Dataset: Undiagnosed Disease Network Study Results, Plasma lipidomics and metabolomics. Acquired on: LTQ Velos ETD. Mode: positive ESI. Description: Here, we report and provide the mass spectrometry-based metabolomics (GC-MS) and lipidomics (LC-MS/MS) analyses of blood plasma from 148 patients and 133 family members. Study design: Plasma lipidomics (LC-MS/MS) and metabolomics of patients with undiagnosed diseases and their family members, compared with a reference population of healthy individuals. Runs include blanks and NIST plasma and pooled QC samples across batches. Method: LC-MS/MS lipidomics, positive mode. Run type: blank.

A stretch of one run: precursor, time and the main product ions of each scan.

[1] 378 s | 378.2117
ions = [(97.0638, 366), (99.0401, 753), (111.1118, 407), (113.0159, 495), (115.0883, 593), (123.0878, 472), (157.1221, 664), (248.2695, 500), (360.2712, 886), (361.1942, 999)]

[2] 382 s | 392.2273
ions = [(97.0836, 175), (99.0501, 218), (157.1138, 251), (280.1902, 131), (334.2755, 143), (356.2498, 153), (357.2697, 347), (373.3340, 214), (374.2699, 992), (375.2536, 999)]

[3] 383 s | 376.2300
ions = [(97.0545, 124), (99.0701, 335), (113.0677, 138), (115.1535, 79), (157.0472, 504), (299.0847, 76), (316.2372, 98), (341.1352, 371), (358.2861, 310), (359.2120, 999)]

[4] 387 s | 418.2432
ions = [(123.1530, 88), (293.2078, 62), (331.3799, 171), (359.3510, 127), (361.3360, 107), (363.1997, 516), (373.3002, 85), (383.2020, 98), (401.3003, 999), (402.2736, 264)]

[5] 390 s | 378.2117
ions = [(99.0737, 476), (101.0986, 220), (113.0720, 364), (115.0906, 552), (123.1416, 233), (141.1336, 294), (157.0905, 315), (248.0992, 310), (360.3017, 999), (361.1734, 783)]

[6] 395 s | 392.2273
ions = [(99.0604, 187), (113.1236, 197), (123.0752, 163), (149.0280, 138), (157.1549, 262), (332.2493, 140), (357.1752, 249), (373.3036, 232), (374.3405, 999), (375.1975, 751)]

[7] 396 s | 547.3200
ions = [(417.2083, 153), (459.2891, 114), (485.4290, 94), (487.3163, 176), (489.3118, 137), (511.3208, 130), (512.3117, 105), (528.6359, 110), (529.3769, 999), (530.3250, 667)]

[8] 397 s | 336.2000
ions = [(115.0431, 69), (123.1100, 67), (222.1573, 83), (248.3034, 70), (276.2032, 100), (278.2784, 126), (300.3061, 164), (301.2418, 111), (318.2477, 999), (319.2357, 288)]

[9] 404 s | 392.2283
ions = [(97.1097, 116), (99.0649, 246), (113.1524, 188), (115.0733, 128), (157.1160, 231), (356.1394, 116), (357.1819, 278), (373.3925, 243), (374.3087, 999), (375.2555, 893)]

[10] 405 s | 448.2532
ions = [(99.0956, 193), (141.0289, 227), (169.0586, 230), (290.2416, 160), (318.2486, 311), (403.2663, 188), (413.1923, 297), (429.4826, 197), (430.3376, 519), (431.2049, 999)]

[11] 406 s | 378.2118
ions = [(97.0870, 352), (99.0358, 495), (111.0828, 250), (113.0576, 366), (115.0799, 418), (141.0646, 307), (157.0622, 368), (248.0933, 270), (360.2852, 999), (361.1454, 769)]

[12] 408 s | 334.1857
ions = [(97.0859, 323), (99.0546, 202), (101.1209, 329), (115.1264, 221), (157.1653, 248), (167.1607, 226), (169.1633, 375), (171.1964, 244), (316.2506, 999), (317.2109, 891)]

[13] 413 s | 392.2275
ions = [(97.1122, 159), (99.1261, 286), (113.0395, 284), (157.1314, 202), (280.2395, 155), (332.2012, 153), (357.2379, 251), (373.3542, 260), (374.3177, 999), (375.1931, 850)]

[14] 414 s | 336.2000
ions = [(115.1523, 115), (123.1199, 106), (222.2155, 106), (276.2446, 211), (278.2397, 102), (290.1359, 193), (300.2645, 168), (301.2511, 177), (318.2014, 999), (319.1494, 531)]

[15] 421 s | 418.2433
ions = [(123.1213, 54), (293.1626, 53), (331.3459, 180), (359.1723, 130), (361.3186, 68), (363.1590, 595), (373.3374, 92), (383.2951, 110), (401.2679, 999), (402.2132, 235)]

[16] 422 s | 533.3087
ions = [(403.3539, 175), (445.3328, 131), (471.4389, 110), (473.2887, 253), (475.4512, 152), (497.4314, 112), (514.5966, 127), (515.4631, 999), (516.3826, 229), (524.8820, 359)]

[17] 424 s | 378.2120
ions = [(99.0233, 584), (101.0531, 267), (113.0721, 402), (115.0923, 392), (123.0993, 428), (141.0540, 252), (157.0804, 335), (248.1508, 498), (360.2865, 963), (361.2277, 999)]

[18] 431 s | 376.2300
ions = [(97.1043, 103), (99.0294, 333), (113.0770, 92), (115.0061, 83), (157.0503, 440), (169.1328, 73), (316.0977, 80), (341.1887, 255), (358.4235, 362), (359.1940, 999)]

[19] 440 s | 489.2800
ions = [(375.4438, 68), (401.3156, 147), (429.2774, 162), (431.2771, 77), (433.3336, 103), (445.4102, 86), (453.4408, 82), (471.3299, 999), (472.3008, 335), (480.8420, 318)]

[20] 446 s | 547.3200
ions = [(417.2626, 124), (459.4387, 134), (487.2088, 152), (489.3711, 103), (503.2548, 88), (511.3231, 101), (512.4224, 88), (528.5815, 132), (529.4133, 999), (530.3743, 573)]

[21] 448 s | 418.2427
ions = [(123.0870, 61), (331.2999, 126), (359.2595, 201), (361.3289, 127), (363.2047, 424), (373.3654, 71), (375.4113, 70), (383.4538, 103), (401.2972, 999), (402.2494, 173)]

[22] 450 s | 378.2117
ions = [(97.1054, 496), (98.9964, 586), (101.0621, 353), (111.1104, 258), (113.0879, 296), (115.0349, 535), (156.9827, 497), (248.1671, 366), (360.2458, 990), (361.1751, 999)]

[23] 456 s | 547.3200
ions = [(417.2856, 155), (447.3430, 57), (459.3518, 139), (487.3313, 178), (489.3459, 105), (503.3298, 69), (511.3821, 120), (512.4507, 98), (529.3223, 999), (530.3408, 467)]

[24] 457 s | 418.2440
ions = [(123.1020, 82), (275.1702, 88), (331.3354, 122), (359.2967, 172), (361.1760, 82), (363.2247, 228), (373.3380, 88), (383.3604, 127), (401.3572, 999), (402.2410, 296)]

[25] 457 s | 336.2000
ions = [(121.0880, 316), (123.0804, 530), (137.0963, 458), (138.0922, 334), (164.1067, 509), (204.1369, 554), (222.1482, 461), (318.1680, 400), (318.2072, 999), (318.2451, 532)]

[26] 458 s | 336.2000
ions = [(101.1350, 84), (204.0956, 68), (222.2408, 75), (276.1183, 137), (278.1461, 137), (300.2531, 70), (301.1652, 72), (308.1684, 69), (318.1548, 999), (319.2077, 521)]

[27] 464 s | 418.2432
ions = [(275.0933, 68), (331.2267, 130), (359.2691, 150), (361.2903, 123), (363.1803, 288), (373.3127, 112), (383.4061, 140), (384.2110, 77), (401.2834, 999), (402.2426, 339)]

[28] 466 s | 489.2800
ions = [(359.1760, 123), (401.3344, 171), (429.3002, 129), (431.3038, 109), (443.5352, 76), (453.4672, 77), (454.3581, 85), (471.2844, 999), (472.2207, 506), (480.7830, 514)]

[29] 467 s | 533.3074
ions = [(403.2708, 192), (445.4347, 106), (473.3798, 198), (475.2420, 168), (487.4306, 130), (497.3932, 98), (498.3173, 112), (515.3987, 999), (516.2836, 347), (524.7781, 421)]

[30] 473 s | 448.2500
ions = [(99.1346, 268), (141.0771, 479), (169.0559, 241), (289.1685, 213), (290.2452, 462), (318.2727, 327), (402.9731, 192), (413.2111, 283), (430.3869, 628), (431.3272, 999)]

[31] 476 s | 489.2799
ions = [(377.2439, 73), (401.2048, 102), (429.0931, 167), (431.2778, 136), (445.3587, 81), (453.3201, 153), (454.3739, 109), (471.2532, 999), (472.2498, 354), (480.8058, 569)]

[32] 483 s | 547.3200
ions = [(417.1975, 192), (447.2433, 94), (459.3972, 135), (487.3380, 220), (489.3899, 117), (511.4203, 104), (512.3381, 123), (528.7424, 231), (529.4174, 999), (530.3039, 662)]

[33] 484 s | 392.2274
ions = [(97.1091, 153), (99.1018, 287), (113.0882, 248), (149.0060, 168), (157.0244, 260), (280.2794, 251), (357.1423, 413), (373.2123, 195), (374.3088, 999), (375.2009, 916)]

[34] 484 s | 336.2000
ions = [(97.0642, 445), (109.0994, 286), (123.0804, 584), (162.1300, 316), (164.1063, 884), (222.1490, 613), (230.8530, 281), (318.2061, 999), (318.2534, 441), (319.3005, 339)]

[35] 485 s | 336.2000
ions = [(97.1348, 77), (115.1217, 97), (123.1494, 83), (276.1831, 187), (278.2883, 103), (290.2098, 96), (300.2910, 129), (301.1663, 73), (318.2062, 999), (319.2356, 453)]

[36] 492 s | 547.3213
ions = [(415.3120, 77), (417.2383, 176), (459.3473, 183), (487.3218, 173), (489.4350, 120), (511.4316, 100), (512.3311, 115), (528.6669, 161), (529.4692, 999), (530.4476, 578)]

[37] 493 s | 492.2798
ions = [(113.0684, 144), (123.0621, 184), (157.0429, 149), (362.2082, 296), (403.4172, 127), (432.2529, 224), (457.2640, 210), (473.4301, 426), (474.4329, 999), (475.2694, 747)]

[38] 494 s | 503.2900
ions = [(373.2612, 115), (415.3315, 119), (443.3589, 221), (445.2425, 170), (459.1873, 97), (467.2142, 148), (468.3772, 131), (484.3612, 93), (485.3538, 999), (486.3007, 672)]

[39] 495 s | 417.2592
ions = [(99.0329, 127), (113.0054, 85), (123.1648, 78), (157.0194, 114), (169.1582, 75), (341.1962, 178), (358.2937, 100), (383.2497, 267), (400.3901, 478), (401.2258, 999)]

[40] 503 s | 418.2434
ions = [(331.3792, 113), (359.2333, 124), (361.2236, 106), (363.1800, 144), (373.3407, 86), (375.2660, 58), (383.3329, 111), (384.2975, 57), (401.2806, 999), (402.2410, 353)]

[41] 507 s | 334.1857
ions = [(97.1224, 367), (109.0359, 222), (113.0069, 264), (115.1098, 238), (149.0901, 272), (169.0870, 240), (171.0650, 304), (299.1396, 204), (316.2217, 951), (317.1317, 999)]

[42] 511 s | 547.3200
ions = [(417.2694, 192), (447.3056, 101), (487.3349, 179), (489.3834, 169), (503.4426, 88), (511.4798, 93), (512.4291, 96), (528.6653, 159), (529.4559, 999), (530.3643, 564)]

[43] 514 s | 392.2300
ions = [(97.0863, 181), (99.0611, 211), (113.0536, 320), (149.0334, 179), (157.1015, 163), (280.1930, 163), (357.1529, 324), (373.3530, 172), (374.3053, 763), (375.1813, 999)]

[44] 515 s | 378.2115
ions = [(97.1218, 504), (99.0360, 680), (101.0634, 383), (113.1231, 287), (115.0452, 460), (123.0956, 336), (157.0825, 319), (248.0468, 524), (360.2921, 886), (361.2065, 999)]

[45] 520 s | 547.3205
ions = [(417.3468, 164), (459.3635, 170), (487.2768, 227), (489.3054, 143), (503.3550, 104), (511.5290, 116), (512.3710, 153), (528.7093, 168), (529.4779, 999), (530.3735, 456)]

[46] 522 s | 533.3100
ions = [(403.2923, 129), (445.3660, 128), (473.3018, 273), (475.4047, 145), (487.5122, 85), (497.4818, 71), (498.3748, 100), (515.3403, 999), (516.4064, 267), (524.9330, 454)]

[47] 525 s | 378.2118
ions = [(97.1082, 463), (99.0807, 576), (115.1311, 481), (141.1271, 456), (157.0414, 489), (248.2358, 434), (318.2122, 397), (359.4099, 317), (360.3482, 999), (361.2756, 968)]

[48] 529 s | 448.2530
ions = [(99.0971, 291), (141.1286, 397), (157.0147, 205), (169.1066, 340), (289.2503, 193), (290.1621, 344), (318.2040, 439), (413.3427, 365), (430.3882, 519), (431.2614, 999)]

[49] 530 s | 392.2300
ions = [(99.1322, 152), (113.0632, 191), (149.0407, 178), (157.1259, 154), (262.1838, 117), (280.2221, 154), (357.2450, 229), (373.4387, 188), (374.3648, 725), (375.2255, 999)]

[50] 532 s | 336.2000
ions = [(97.0642, 400), (123.0799, 656), (123.1176, 316), (138.0910, 445), (141.0904, 305), (164.1073, 571), (204.1376, 365), (222.1474, 473), (318.2050, 999), (318.2444, 602)]

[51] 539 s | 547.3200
ions = [(417.2591, 221), (459.3558, 119), (485.4231, 92), (487.3044, 190), (489.3102, 124), (503.5116, 91), (511.3601, 114), (512.2848, 143), (529.4662, 999), (530.3463, 503)]

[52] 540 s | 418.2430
ions = [(123.1605, 86), (275.0805, 117), (331.3218, 92), (359.1259, 152), (361.2257, 125), (363.2736, 202), (373.3302, 101), (383.4113, 104), (401.3015, 999), (402.2767, 311)]

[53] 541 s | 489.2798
ions = [(359.2501, 72), (401.2923, 119), (429.3499, 120), (431.2876, 142), (443.3957, 104), (453.4716, 111), (454.3466, 75), (471.2759, 999), (472.4082, 453), (480.7459, 334)]

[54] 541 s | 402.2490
ions = [(271.2443, 38), (283.2574, 999), (284.2609, 345), (329.1091, 254), (343.1926, 58), (357.3820, 33), (361.2233, 59), (367.3359, 32), (385.1939, 262), (386.2180, 129)]

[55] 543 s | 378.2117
ions = [(97.1299, 365), (99.0963, 535), (101.1231, 364), (115.1536, 631), (123.1505, 388), (157.1103, 516), (248.1982, 383), (343.2757, 409), (360.3716, 999), (361.1864, 827)]

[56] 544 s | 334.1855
ions = [(97.1076, 204), (101.0768, 233), (113.0085, 250), (114.9942, 275), (157.0414, 187), (167.1121, 176), (169.0658, 196), (171.1245, 198), (316.1757, 498), (317.1499, 999)]

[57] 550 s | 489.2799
ions = [(283.1050, 106), (401.3081, 143), (429.2681, 206), (431.3613, 148), (443.1599, 156), (445.4967, 108), (470.7607, 246), (471.4362, 999), (472.2871, 529), (480.8565, 692)]

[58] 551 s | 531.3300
ions = [(401.2443, 217), (443.3138, 258), (471.1392, 132), (473.3311, 284), (485.4586, 100), (487.0587, 106), (495.4880, 125), (496.3191, 147), (513.3689, 999), (514.2575, 460)]

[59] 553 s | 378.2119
ions = [(97.0765, 480), (99.1268, 538), (113.0546, 287), (115.0618, 452), (123.0961, 331), (141.0585, 264), (157.1521, 374), (248.2068, 290), (360.2757, 999), (361.2335, 882)]

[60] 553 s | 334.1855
ions = [(101.0485, 284), (111.1318, 139), (113.1195, 178), (115.0957, 165), (157.1053, 150), (169.1358, 195), (171.0994, 265), (299.2388, 167), (316.1864, 662), (317.1743, 999)]
